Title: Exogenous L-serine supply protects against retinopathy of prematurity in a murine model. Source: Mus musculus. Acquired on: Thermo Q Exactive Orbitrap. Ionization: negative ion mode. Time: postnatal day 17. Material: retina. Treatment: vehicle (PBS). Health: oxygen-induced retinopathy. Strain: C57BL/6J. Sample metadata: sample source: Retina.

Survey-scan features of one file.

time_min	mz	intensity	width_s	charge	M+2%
8.63	179.0546	3.3e5	9	1	-
8.63	83.0238	2.9e5	31	-	-
8.65	148.0423	8.2e5	12	1	-
8.65	154.0561	2.9e5	12	-	-
8.65	105.0180	1.5e5	9	-	-
8.70	123.9006	5.5e5	15	-	-
8.70	135.9436	2.3e5	21	-	-
8.70	125.8988	1.9e5	13	-	-
8.70	136.8617	1.2e5	5	-	-
8.74	167.0195	1.1e6	8	1	-
8.77	242.0769	2.4e5	14	1	-
8.81	167.8352	3.5e5	21	-	-
8.83	226.9951	1.2e6	27	1	34
8.83	169.8324	4.2e5	21	-	-
8.83	137.0341	2.9e5	7	1	-
8.83	93.0445	1.4e5	8	-	-
8.83	171.8302	1.2e5	21	-	-
8.85	142.9971	1.4e5	28	-	-
8.85	278.0538	1.3e5	14	1	34
8.85	99.0074	1.1e5	29	-	-
8.88	163.0233	4.2e5	10	1	-
8.88	136.8616	2.7e5	19	-	-
8.88	103.0023	1.6e5	10	-	-
8.90	135.0284	4.9e6	10	1	-
8.95	92.9267	2.7e5	12	-	-
8.95	94.9238	1.9e5	11	-	-
8.97	208.9332	1.1e6	11	-	-
8.97	210.9302	4.5e5	11	-	-
8.97	96.9684	4.1e5	12	-	-
8.97	232.9234	3.1e5	8	-	-
8.97	286.9108	2.3e5	10	-	-
8.97	258.9198	1.5e5	8	-	-
8.97	330.9176	1.4e5	8	1	43
8.97	312.9071	1.2e5	7	1	39
8.97	98.9655	1.2e5	15	-	-
9.00	132.8664	1.2e6	25	-	-
9.00	134.8638	1.1e6	22	-	-
9.00	139.0498	7.6e5	7	1	-
9.00	250.9803	1.4e5	22	-	-
9.02	318.0598	1.2e6	7	1	31
9.02	199.0365	3.3e5	7	1	31
9.04	601.1514	3.0e5	15	1	32
9.06	302.9949	2.5e5	11	1	9
9.06	165.0390	2.1e5	12	1	-
9.08	150.9930	9.9e5	9	1	-
9.15	282.0830	8.9e6	13	1	1
9.15	150.0406	2.8e5	17	1	-
9.15	565.1747	2.3e5	9	1	4
9.20	123.9006	6.9e5	47	1	36
9.24	135.0283	5.9e6	13	1	1
9.24	145.0127	7.9e5	10	1	1
9.24	572.0787	2.1e5	8	1	-
9.24	210.9999	1.4e5	8	1	-
9.28	242.0327	1.0e6	9	1	4
9.37	154.9458	2.2e5	12	-	-
9.42	165.0389	4.0e5	15	1	-
9.48	125.8985	2.2e5	8	-	-
9.48	142.9971	1.4e5	11	1	-
9.58	245.0419	2.8e6	10	1	1
9.58	146.0807	1.1e5	11	1	-
9.60	125.8987	1.8e5	38	-	-
9.60	179.0546	1.2e5	11	1	-
9.67	256.0483	1.3e5	14	1	4
9.69	181.0273	8.9e5	12	1	4
9.69	172.9564	3.6e5	12	-	-
9.73	237.8816	1.1e5	20	-	-
9.76	195.0495	1.7e6	13	1	1
9.78	165.0177	4.4e6	8	1	-
9.78	121.0280	1.8e6	8	1	-
9.83	302.9569	1.6e5	10	1	17
9.85	139.9829	6.8e6	13	1	9
9.85	116.0702	1.3e6	13	1	-
9.85	122.0840	2.9e5	11	-	-
9.90	180.0651	4.0e6	11	1	-
9.90	342.8967	1.4e5	14	-	-
9.92	190.0923	8.6e5	11	-	-
9.92	165.0389	4.5e5	11	1	-
9.97	157.0352	4.2e5	7	1	-
10.01	145.0505	1.2e5	12	1	-
10.01	105.9345	1.1e5	27	-	-
10.04	174.9812	2.3e5	13	1	-
10.04	218.0655	2.1e5	8	1	-
10.04	131.0348	1.8e5	6	1	10
10.04	91.0288	1.4e5	8	-	-
10.06	132.8663	1.5e5	10	-	-
10.06	254.9803	1.5e5	8	1	6
10.08	175.0231	3.8e7	10	1	1
10.08	196.0270	1.8e6	8	1	4
10.08	115.0022	1.2e6	10	1	1
10.08	87.0074	1.1e6	10	1	-
10.08	351.0555	7.4e5	9	1	2
10.08	359.0413	4.7e5	8	1	-
10.08	174.0156	3.5e5	13	-	-
10.08	373.0375	1.7e5	9	1	5
10.08	116.9330	1.3e5	136	-	-
10.10	253.0008	1.8e5	9	1	-
10.10	174.9798	1.6e5	8	1	-
10.10	308.0974	1.5e5	10	1	-
10.13	175.0643	2.1e5	11	1	-
10.17	114.9348	3.2e5	155	-	-
